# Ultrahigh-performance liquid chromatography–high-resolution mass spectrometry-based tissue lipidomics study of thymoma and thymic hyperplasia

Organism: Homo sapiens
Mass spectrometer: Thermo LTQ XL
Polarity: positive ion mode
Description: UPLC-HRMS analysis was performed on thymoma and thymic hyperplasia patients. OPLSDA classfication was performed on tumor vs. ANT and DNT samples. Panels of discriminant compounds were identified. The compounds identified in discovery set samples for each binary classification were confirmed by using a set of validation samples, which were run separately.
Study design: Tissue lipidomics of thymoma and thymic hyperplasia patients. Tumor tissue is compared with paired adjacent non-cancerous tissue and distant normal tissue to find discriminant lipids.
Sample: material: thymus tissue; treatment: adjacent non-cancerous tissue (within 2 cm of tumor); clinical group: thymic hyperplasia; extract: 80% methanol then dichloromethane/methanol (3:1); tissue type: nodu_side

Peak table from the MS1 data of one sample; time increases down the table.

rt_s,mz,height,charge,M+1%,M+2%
87,162.112,1.5e4,-,-,-
88,681.494,1.2e4,2,56,-
89,123.055,5.2e4,-,-,-
89,250.956,2.8e4,-,-,-
89,282.273,1.7e4,-,-,-
89,744.429,9.0e3,1,38,-
90,167.013,1.0e5,-,-,-
90,116.143,2.0e4,-,-,-
90,184.073,1.2e4,-,-,-
90,659.479,9.9e3,2,91,-
90,436.341,9.3e3,-,-,-
91,113.107,2.3e4,-,-,-
91,130.159,1.4e4,-,-,-
91,637.466,1.2e4,2,53,-
91,115.123,1.2e4,-,-,-
94,358.277,1.7e4,-,-,-
95,306.277,2.6e4,1,12,-
95,648.646,1.5e4,-,-,-
95,368.247,1.1e4,-,-,-
96,301.322,9.7e4,1,11,-
96,677.549,1.3e4,1,38,-
96,615.578,1.2e4,1,52,-
96,549.407,1.2e4,1,40,-
96,200.178,9.5e3,-,-,-
97,105.042,3.6e4,-,-,-
97,348.266,1.6e4,-,-,-
97,653.575,1.2e4,1,40,-
97,948.392,9.9e3,-,-,-
97,1156.051,9.6e3,1,69,-
98,641.594,4.4e4,1,37,-
98,394.262,3.0e4,1,16,-
98,1182.065,1.2e4,1,88,-
98,945.815,1.1e4,1,55,-
98,679.591,1.0e4,1,44,-
98,620.634,1.0e4,-,-,-
98,971.832,9.3e3,1,62,-
98,703.563,9.1e3,1,50,-
99,310.321,1.7e4,1,28,-
99,638.335,1.3e4,1,39,-
100,647.644,4.6e4,-,-,-
